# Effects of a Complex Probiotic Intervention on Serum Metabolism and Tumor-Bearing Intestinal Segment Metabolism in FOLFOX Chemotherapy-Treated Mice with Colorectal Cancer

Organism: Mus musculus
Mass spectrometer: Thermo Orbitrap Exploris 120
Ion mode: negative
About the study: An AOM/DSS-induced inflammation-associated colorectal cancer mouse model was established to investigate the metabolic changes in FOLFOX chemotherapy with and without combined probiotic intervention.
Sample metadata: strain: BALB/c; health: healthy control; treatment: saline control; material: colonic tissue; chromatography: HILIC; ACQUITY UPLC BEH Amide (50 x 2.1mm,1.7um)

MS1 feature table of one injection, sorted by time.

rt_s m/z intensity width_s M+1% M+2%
229 442.068 2.0e5 3 - -
229 346.986 1.9e5 5 - -
229 300.048 2.2e6 7 11 12
229 382.099 1.9e6 3 - -
229 300.011 1.7e6 5 8 -
229 273.037 1.3e6 3 - -
229 217.007 1.3e6 7 5 -
229 236.014 1.3e6 7 7 -
229 318.017 3.8e5 7 - -
229 565.090 3.4e5 4 - -
229 218.967 3.3e5 3 - -
229 299.064 2.9e5 7 - -
229 370.014 2.9e5 3 - -
229 238.989 1.9e5 5 - -
229 373.985 1.7e5 3 - -
229 321.129 1.7e5 3 - -
229 473.077 1.7e5 5 - -
229 247.970 1.7e5 7 - -
230 349.053 1.6e6 5 9 -
230 267.985 9.1e5 3 - -
230 251.988 5.7e5 7 - -
230 400.061 1.9e5 6 - -
230 285.048 1.8e5 7 - -
231 318.058 2.0e6 6 9 -
231 317.074 5.3e5 6 - -
231 217.991 4.7e5 6 - -
231 241.022 4.5e5 3 - -
231 160.061 4.2e5 3 - -
231 214.020 1.8e5 7 - -
231 333.991 1.8e5 6 - -
231 587.124 1.7e5 3 - -
231 263.004 1.5e5 3 - -
231 300.084 2.1e6 3 10 -
231 226.048 2.1e6 3 7 -
231 301.032 9.7e5 9 6 -
231 373.100 5.5e5 3 - -
231 328.057 4.4e5 6 - -
231 322.066 4.2e5 3 - -
231 345.033 4.2e5 7 - -
231 303.059 4.0e5 3 - -
